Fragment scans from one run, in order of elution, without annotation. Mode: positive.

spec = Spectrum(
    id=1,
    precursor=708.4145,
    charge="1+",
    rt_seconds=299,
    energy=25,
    moz=np.array([88.1124]),
    relInt=np.array([100])
)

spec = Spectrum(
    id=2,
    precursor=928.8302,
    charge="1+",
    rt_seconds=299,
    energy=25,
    moz=np.array([92.8722,114.0316,184.0710,263.2342,293.2073,301.2004,301.2369,303.2419,335.0700,367.0654,369.7550,383.2887,599.5268,601.5137,629.5480,631.5605]),
    relInt=np.array([27,26,33,34,37,29,100,33,27,28,27,27,28,87,62,52])
)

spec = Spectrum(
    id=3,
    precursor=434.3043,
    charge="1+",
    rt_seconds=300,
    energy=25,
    moz=np.array([216.1380,217.1586,301.2289,311.2936,378.2421,419.2769,434.3044]),
    relInt=np.array([30,1,1,2,10,9,100])
)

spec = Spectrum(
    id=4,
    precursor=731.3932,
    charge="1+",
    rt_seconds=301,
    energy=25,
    moz=np.array([111.0918]),
    relInt=np.array([100])
)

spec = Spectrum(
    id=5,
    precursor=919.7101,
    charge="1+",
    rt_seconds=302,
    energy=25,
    moz=np.array([121.1020,184.0734,301.2245,414.1966,458.3863]),
    relInt=np.array([53,57,100,43,48])
)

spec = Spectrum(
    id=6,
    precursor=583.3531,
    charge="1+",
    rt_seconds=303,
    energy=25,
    moz=np.array([100.0426,111.0918,227.2019,301.2112,583.3513]),
    relInt=np.array([1,5,4,2,100])
)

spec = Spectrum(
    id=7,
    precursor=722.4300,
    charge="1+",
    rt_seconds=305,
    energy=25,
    moz=np.array([102.1279]),
    relInt=np.array([100])
)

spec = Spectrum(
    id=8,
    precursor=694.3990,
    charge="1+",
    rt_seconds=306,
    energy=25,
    moz=np.array([109.1013,301.2317,302.0487,621.3069]),
    relInt=np.array([37,73,42,100])
)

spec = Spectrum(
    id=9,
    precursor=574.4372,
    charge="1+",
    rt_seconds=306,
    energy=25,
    moz=np.array([102.1279]),
    relInt=np.array([100])
)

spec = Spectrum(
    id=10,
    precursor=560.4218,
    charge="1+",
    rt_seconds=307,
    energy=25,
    moz=np.array([88.1125]),
    relInt=np.array([100])
)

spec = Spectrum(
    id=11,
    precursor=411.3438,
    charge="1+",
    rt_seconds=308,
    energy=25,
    moz=np.array([102.8318,301.2359,411.3439]),
    relInt=np.array([1,1,100])
)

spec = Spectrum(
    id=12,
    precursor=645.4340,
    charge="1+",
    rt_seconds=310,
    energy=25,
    moz=np.array([83.0666,88.1124,89.0599,221.1157,234.7879,274.9297,277.1376,301.2215,332.0847,341.3032,405.2954,414.0310,449.3246,454.5445,477.3170,571.4335,627.4208,645.4309]),
    relInt=np.array([1,2,1,1,1,1,2,3,1,1,2,1,1,1,3,1,2,100])
)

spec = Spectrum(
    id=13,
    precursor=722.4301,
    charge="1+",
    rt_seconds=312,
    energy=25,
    moz=np.array([102.1279]),
    relInt=np.array([100])
)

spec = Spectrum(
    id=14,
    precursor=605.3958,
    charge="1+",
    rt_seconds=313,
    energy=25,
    moz=np.array([475.3306,587.3862,605.3946]),
    relInt=np.array([2,2,100])
)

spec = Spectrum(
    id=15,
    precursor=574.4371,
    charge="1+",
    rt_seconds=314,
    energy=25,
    moz=np.array([102.1279]),
    relInt=np.array([100])
)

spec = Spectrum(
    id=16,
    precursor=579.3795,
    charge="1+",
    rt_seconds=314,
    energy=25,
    moz=np.array([144.8375,144.8525,301.2118,449.3145,505.3075,561.3686,579.3785]),
    relInt=np.array([1,1,1,2,1,2,100])
)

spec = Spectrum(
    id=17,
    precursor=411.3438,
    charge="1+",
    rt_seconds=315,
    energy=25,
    moz=np.array([227.0298,301.2347,411.3438]),
    relInt=np.array([1,1,100])
)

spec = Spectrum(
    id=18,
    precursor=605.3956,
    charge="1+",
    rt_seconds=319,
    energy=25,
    moz=np.array([475.3279,587.3849,605.3948]),
    relInt=np.array([2,2,100])
)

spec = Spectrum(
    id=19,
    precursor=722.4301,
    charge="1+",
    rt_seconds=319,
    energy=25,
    moz=np.array([102.1279]),
    relInt=np.array([100])
)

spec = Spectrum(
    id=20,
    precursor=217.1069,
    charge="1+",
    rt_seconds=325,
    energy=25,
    moz=np.array([80.9481,83.0497,89.0599,90.9768,101.0596,110.9340,111.0442,129.0548,133.1010,143.0701,155.0699,173.0806,199.0962,217.1056]),
    relInt=np.array([11,6,7,3,7,4,34,16,3,5,71,73,7,100])
)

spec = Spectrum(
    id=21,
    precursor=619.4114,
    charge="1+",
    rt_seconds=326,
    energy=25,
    moz=np.array([116.0834,154.8466,227.1049,301.2301,340.7971,352.6823,489.3494,601.3962,619.4104]),
    relInt=np.array([1,1,3,2,1,1,1,2,100])
)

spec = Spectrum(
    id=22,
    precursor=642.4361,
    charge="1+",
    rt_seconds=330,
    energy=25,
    moz=np.array([119.0856,301.2227,555.3196,596.4354,625.4114]),
    relInt=np.array([100,7,6,6,4])
)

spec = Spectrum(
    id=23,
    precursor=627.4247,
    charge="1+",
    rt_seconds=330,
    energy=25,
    moz=np.array([119.0856,120.9977,143.0883,341.3030,371.1817,607.7994,609.4123,627.4230]),
    relInt=np.array([5,2,2,3,2,2,3,100])
)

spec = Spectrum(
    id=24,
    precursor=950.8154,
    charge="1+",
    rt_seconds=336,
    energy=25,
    moz=np.array([94.8832,95.0861,103.1050,105.9028,118.0008,154.0259,184.0727,221.1047,342.9411,418.2781,426.9099,605.5377,626.8596]),
    relInt=np.array([72,99,78,77,68,90,100,78,82,92,88,72,78])
)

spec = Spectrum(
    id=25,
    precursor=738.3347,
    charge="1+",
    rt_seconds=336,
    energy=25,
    moz=np.array([82.0349,102.1280,184.0737,212.0469,215.1434,223.0510,241.0621,268.1092,271.2058,279.1137,297.1238,302.0973,324.1733,330.0919,353.1875,509.1870,603.3026,738.3351]),
    relInt=np.array([4,8,3,17,4,11,5,12,3,30,11,3,4,15,3,3,3,100])
)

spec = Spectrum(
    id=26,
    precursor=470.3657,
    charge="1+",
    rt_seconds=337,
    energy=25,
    moz=np.array([110.9435,133.0854,181.9772]),
    relInt=np.array([100,76,76])
)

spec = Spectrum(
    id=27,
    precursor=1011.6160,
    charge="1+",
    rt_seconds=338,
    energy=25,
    moz=np.array([219.1734,227.0383,252.8916,252.9217,301.2312,509.2047,733.4279,899.5795,921.5947,996.6086,1011.6147]),
    relInt=np.array([1,1,1,1,1,1,1,1,1,1,100])
)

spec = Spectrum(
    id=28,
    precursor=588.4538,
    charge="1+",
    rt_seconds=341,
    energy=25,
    moz=np.array([102.1280]),
    relInt=np.array([100])
)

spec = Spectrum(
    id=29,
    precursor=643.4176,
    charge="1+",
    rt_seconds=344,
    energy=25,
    moz=np.array([147.0414,160.8477,160.8599,191.0674,191.1037,203.1032,219.0979,221.1137,251.1261,277.1410,301.2209,403.2795,445.2913,447.3047,475.2999,569.4181,625.4036,643.4153]),
    relInt=np.array([2,1,1,3,1,1,1,2,1,2,2,4,1,1,2,1,2,100])
)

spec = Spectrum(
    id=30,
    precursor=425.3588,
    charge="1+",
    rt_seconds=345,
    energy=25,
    moz=np.array([90.9772,95.0855,109.1009,110.9449,184.0733,220.9348,259.9838,301.2141,301.2489,334.4018,350.6794,425.3594]),
    relInt=np.array([1,1,1,1,1,2,1,1,1,1,1,100])
)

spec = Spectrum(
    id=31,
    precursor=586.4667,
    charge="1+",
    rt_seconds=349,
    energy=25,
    moz=np.array([284.2942,586.4672]),
    relInt=np.array([38,100])
)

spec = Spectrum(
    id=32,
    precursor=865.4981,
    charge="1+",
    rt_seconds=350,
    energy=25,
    moz=np.array([120.9662,184.0731,185.0759,195.0031,361.2725,383.2549,385.2731,407.2550,481.2319,505.2316,682.5115,865.5032]),
    relInt=np.array([26,37,5,5,20,33,31,55,77,100,6,6])
)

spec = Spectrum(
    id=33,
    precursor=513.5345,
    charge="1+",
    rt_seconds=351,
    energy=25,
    moz=np.array([256.2628,284.2940,513.5345]),
    relInt=np.array([99,100,45])
)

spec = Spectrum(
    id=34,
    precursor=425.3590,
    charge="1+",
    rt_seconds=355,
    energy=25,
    moz=np.array([90.9770,220.9350,425.3592]),
    relInt=np.array([1,1,100])
)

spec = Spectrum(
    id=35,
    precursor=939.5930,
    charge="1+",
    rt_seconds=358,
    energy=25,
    moz=np.array([234.8860,234.9162,661.4074,939.5919]),
    relInt=np.array([1,1,2,100])
)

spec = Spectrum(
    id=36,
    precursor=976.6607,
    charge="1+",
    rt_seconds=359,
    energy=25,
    moz=np.array([162.8676,228.1559,301.2233,536.4700]),
    relInt=np.array([45,90,100,51])
)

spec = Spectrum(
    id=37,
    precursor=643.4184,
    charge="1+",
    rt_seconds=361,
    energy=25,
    moz=np.array([160.8469,160.8603,261.9165,277.1438,289.2175,301.2230,335.1914,403.2798,445.2957,447.3050,503.2958,625.4034,643.4160]),
    relInt=np.array([1,1,1,1,1,1,1,2,1,2,3,2,100])
)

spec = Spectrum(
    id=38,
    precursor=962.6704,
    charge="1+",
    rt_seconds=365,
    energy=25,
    moz=np.array([102.1282,184.0735,301.2112,387.3808,415.1732,437.4526,471.2386,527.3005,563.2207,637.2969,675.3524,864.4833,913.1803,962.6686]),
    relInt=np.array([13,48,20,12,21,12,28,35,14,21,23,15,13,100])
)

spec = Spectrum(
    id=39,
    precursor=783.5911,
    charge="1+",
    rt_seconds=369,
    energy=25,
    moz=np.array([126.0218,159.1163,161.1325,184.0729,185.0763,319.2412,337.2512,355.2620,462.2664,480.2767,498.2891]),
    relInt=np.array([75,6,5,71,10,9,30,27,61,100,6])
)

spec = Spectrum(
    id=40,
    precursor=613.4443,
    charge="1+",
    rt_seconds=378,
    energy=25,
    moz=np.array([192.1042,216.0219,299.0618,357.2041,442.4624,578.5197,595.4345,596.5998,613.4429]),
    relInt=np.array([2,2,3,3,2,4,24,2,100])
)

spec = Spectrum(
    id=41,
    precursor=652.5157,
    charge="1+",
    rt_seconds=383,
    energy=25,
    moz=np.array([81.0703,88.1122,89.0599,93.0702,95.0491,95.0858,107.0857,121.1012,123.1170,133.0852,135.0804,137.0957,165.1270,167.1883,301.2388,393.8797,491.5012]),
    relInt=np.array([38,57,59,50,82,51,31,39,94,46,54,36,70,30,100,39,37])
)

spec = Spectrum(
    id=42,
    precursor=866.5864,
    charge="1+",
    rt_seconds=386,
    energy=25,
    moz=np.array([86.0967,184.0729,337.2727,387.2879,665.5048,683.5234,807.5128,866.5864]),
    relInt=np.array([16,92,7,6,8,100,61,24])
)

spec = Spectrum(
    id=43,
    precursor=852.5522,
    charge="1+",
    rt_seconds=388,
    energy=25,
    moz=np.array([86.0968,184.0730]),
    relInt=np.array([5,100])
)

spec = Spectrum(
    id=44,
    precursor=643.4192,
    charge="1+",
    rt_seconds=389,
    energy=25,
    moz=np.array([104.1127,149.0745,177.0520,221.1142,236.1371,301.2231,392.3506,445.2907,447.3082,469.3800,475.3008,581.4308,625.4061,643.4150]),
    relInt=np.array([1,1,1,2,1,3,2,2,1,5,2,2,1,100])
)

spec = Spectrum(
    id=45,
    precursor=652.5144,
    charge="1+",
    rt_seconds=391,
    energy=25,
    moz=np.array([81.0702,83.0859,89.0602,95.0495,95.0858,99.0440,102.1281,109.0649,109.1011,110.9421,111.0030,123.1172,135.0815,135.1171,165.1263,301.2426,316.2000]),
    relInt=np.array([60,41,66,100,60,46,42,50,56,48,38,65,56,34,87,65,38])
)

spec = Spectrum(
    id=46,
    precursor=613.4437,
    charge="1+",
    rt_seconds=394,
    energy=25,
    moz=np.array([86.0682,227.0374,227.0613,259.9032,301.2309,357.2029,391.2843,483.3862,578.5221,595.4303,613.4429]),
    relInt=np.array([2,4,2,1,2,5,2,2,3,13,100])
)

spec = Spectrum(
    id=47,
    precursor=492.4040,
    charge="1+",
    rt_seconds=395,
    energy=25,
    moz=np.array([85.1013,102.1277,123.9540,149.0232,154.1218,171.1480,207.1762,220.9328,226.8985,288.9197,301.2163,314.9408,402.1708,441.3795,492.3994]),
    relInt=np.array([85,61,21,67,26,23,24,25,62,25,50,23,25,24,100])
)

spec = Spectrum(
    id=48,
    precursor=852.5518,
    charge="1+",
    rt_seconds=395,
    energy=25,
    moz=np.array([86.0968,184.0729]),
    relInt=np.array([5,100])
)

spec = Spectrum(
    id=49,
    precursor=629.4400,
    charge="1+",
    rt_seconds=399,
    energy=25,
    moz=np.array([89.0600,95.1094,133.0857,149.0575,161.0572,168.0261,221.1143,234.2063,301.2151,303.1531,330.1553,331.1971,373.1964,431.3132,447.3063,573.2780,611.4186,629.4377]),
    relInt=np.array([1,1,1,3,4,1,2,1,2,1,1,2,2,2,12,2,3,100])
)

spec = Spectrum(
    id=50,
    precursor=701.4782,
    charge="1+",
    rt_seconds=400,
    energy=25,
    moz=np.array([119.0856,120.0889,183.0914,211.0863,227.1538,253.1331,431.3420,437.2341]),
    relInt=np.array([8,5,44,100,9,38,8,4])
)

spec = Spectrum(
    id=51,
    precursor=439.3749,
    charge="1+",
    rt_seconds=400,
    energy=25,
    moz=np.array([81.0704,102.1281,133.0855,168.0504,183.1339,236.9228,239.1490,245.2084,284.0071,301.2284,439.3756]),
    relInt=np.array([2,4,1,1,1,1,1,1,1,1,100])
)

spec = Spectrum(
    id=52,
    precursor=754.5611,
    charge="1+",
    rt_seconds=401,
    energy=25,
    moz=np.array([102.1280]),
    relInt=np.array([100])
)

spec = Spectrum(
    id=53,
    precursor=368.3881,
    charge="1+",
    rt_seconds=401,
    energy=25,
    moz=np.array([75.1294,87.6525,92.0940,134.1809,197.2227,368.3865]),
    relInt=np.array([1,1,1,1,1,100])
)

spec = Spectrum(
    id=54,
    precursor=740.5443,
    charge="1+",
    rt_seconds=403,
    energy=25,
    moz=np.array([88.1124]),
    relInt=np.array([100])
)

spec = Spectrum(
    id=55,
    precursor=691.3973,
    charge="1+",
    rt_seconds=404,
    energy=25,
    moz=np.array([102.1279,103.1313,184.0730,691.3960]),
    relInt=np.array([10,2,51,100])
)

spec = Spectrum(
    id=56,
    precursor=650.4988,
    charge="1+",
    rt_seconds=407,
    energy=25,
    moz=np.array([81.0702,93.0705,95.0493,95.0856,109.0650,109.1015,121.1014,123.1170,135.0802,137.0962,151.0753,151.1113,153.1271,163.1122,165.1274,184.0728,264.2686,301.2313]),
    relInt=np.array([61,41,42,87,43,62,81,100,50,45,45,59,41,65,52,83,80,71])
)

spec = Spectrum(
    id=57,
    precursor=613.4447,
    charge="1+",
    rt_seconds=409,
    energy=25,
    moz=np.array([95.0861,133.0619,205.1195,226.7659,257.1514,301.2430,340.2908,357.2013,431.3129,578.5173,595.4301,613.4415]),
    relInt=np.array([2,8,24,3,2,2,2,3,28,3,7,100])
)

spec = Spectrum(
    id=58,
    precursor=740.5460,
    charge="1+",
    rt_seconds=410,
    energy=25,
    moz=np.array([88.1124,184.0730]),
    relInt=np.array([100,22])
)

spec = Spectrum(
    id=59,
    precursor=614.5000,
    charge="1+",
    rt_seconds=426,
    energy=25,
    moz=np.array([89.0601,133.0853,312.3251,415.2530,614.5006]),
    relInt=np.array([3,4,36,1,100])
)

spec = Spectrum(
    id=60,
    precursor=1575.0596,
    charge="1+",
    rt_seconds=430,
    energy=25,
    moz=np.array([86.0967,146.9816,184.0731,619.4680,620.4739,621.4780,743.4612,744.4630,745.4644,778.5281,802.5334,803.5369,804.5453]),
    relInt=np.array([9,16,100,12,16,7,7,9,6,7,13,22,26])
)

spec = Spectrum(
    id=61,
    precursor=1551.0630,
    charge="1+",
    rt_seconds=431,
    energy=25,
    moz=np.array([184.0730,185.0763,780.5530,781.5555]),
    relInt=np.array([100,6,10,10])
)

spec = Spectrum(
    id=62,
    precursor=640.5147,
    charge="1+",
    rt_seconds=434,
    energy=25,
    moz=np.array([88.0759,338.3406,640.5137]),
    relInt=np.array([2,36,100])
)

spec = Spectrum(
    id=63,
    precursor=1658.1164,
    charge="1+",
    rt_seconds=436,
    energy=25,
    moz=np.array([86.0968,184.0729,185.0764,804.5529,805.5554,854.5677,855.5706]),
    relInt=np.array([5,100,5,6,6,5,5])
)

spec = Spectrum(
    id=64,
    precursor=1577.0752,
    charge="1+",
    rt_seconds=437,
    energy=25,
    moz=np.array([86.0969,184.0730,804.5517]),
    relInt=np.array([5,100,20])
)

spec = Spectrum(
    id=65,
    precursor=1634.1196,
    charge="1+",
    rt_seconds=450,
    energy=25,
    moz=np.array([86.0969,184.0731,804.5529,830.5682]),
    relInt=np.array([5,100,10,11])
)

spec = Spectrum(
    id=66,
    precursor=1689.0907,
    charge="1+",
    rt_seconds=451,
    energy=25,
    moz=np.array([184.0730,830.5680]),
    relInt=np.array([100,20])
)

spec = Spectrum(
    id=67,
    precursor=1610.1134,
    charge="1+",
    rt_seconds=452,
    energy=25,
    moz=np.array([86.0968,184.0729,780.5521,830.5671]),
    relInt=np.array([4,100,10,11])
)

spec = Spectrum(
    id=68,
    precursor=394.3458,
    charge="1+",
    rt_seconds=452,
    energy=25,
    moz=np.array([98.5826,394.3457]),
    relInt=np.array([1,100])
)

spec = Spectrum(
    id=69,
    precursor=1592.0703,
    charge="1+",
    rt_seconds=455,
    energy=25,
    moz=np.array([184.0730,185.0764,830.5679,831.5703]),
    relInt=np.array([100,6,10,10])
)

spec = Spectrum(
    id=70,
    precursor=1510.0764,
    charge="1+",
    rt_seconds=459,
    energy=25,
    moz=np.array([184.0730,185.0763,730.5375,731.5405,780.5526,781.5558]),
    relInt=np.array([100,7,7,7,6,7])
)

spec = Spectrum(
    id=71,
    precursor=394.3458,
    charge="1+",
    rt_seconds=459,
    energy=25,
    moz=np.array([323.2597,394.3462]),
    relInt=np.array([1,100])
)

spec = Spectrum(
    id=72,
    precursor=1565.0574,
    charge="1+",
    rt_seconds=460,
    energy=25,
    moz=np.array([86.0968,184.0730,730.5372,731.5425,804.5518]),
    relInt=np.array([4,100,7,5,11])
)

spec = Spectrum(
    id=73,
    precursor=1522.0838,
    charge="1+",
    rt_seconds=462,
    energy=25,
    moz=np.array([184.0730,730.5371,792.5524]),
    relInt=np.array([100,12,12])
)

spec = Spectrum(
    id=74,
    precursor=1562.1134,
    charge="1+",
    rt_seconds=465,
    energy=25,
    moz=np.array([86.0968,184.0730,756.5527,806.5682]),
    relInt=np.array([4,100,9,9])
)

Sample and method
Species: Mus musculus
Acquired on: Thermo Q Exactive Plus Orbitrap
Treatment: 24 h fasting then N-acetylcysteine
Time: 3 h NAC
Material: liver
Genotype: wild type
Method: positive mode, reversed phase C18
This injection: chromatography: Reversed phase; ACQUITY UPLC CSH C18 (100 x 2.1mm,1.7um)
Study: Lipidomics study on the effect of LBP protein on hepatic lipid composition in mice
